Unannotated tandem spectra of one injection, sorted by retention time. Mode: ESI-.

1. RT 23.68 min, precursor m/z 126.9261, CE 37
strong (>30%): 126.905
weak (<5%): 127.050

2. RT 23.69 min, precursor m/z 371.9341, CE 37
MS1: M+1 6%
strong (>30%): 126.905

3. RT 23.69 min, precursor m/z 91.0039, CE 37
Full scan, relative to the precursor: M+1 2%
strong (>30%): 57.534 61.731 72.431 72.578 84.495

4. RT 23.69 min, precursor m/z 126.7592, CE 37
strong (>30%): 126.905
weak (<5%): 127.052

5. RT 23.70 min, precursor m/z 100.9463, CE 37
strong (>30%): 100.946
weak (<5%): 84.951

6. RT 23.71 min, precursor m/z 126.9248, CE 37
strong (>30%): 126.905
weak (<5%): 127.050

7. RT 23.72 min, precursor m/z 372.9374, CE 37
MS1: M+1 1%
strong (>30%): 126.905

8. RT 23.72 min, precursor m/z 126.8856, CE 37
strong (>30%): 126.905

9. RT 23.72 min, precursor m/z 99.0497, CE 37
strong (>30%): 82.954
medium (5-30%): 99.048

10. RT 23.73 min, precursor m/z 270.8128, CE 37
strong (>30%): 126.905
weak (<5%): 270.812

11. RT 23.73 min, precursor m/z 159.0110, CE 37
strong (>30%): 101.005 159.011
medium (5-30%): 73.037 103.906

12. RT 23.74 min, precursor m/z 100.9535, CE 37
strong (>30%): 84.951

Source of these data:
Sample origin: Mus musculus
Mass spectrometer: Thermo Q Exactive Plus Orbitrap
Preparation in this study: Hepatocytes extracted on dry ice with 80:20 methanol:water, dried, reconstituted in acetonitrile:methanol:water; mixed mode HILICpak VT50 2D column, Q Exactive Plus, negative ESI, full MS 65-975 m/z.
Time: 60 min after glutamine
Material: primary hepatocytes
Treatment: 5 mM glutamine resupply after glutamine-free medium
Genotype: wild type
Sample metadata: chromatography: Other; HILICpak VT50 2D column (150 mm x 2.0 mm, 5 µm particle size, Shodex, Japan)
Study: GLS2KO vs WT mouse hepatocytes
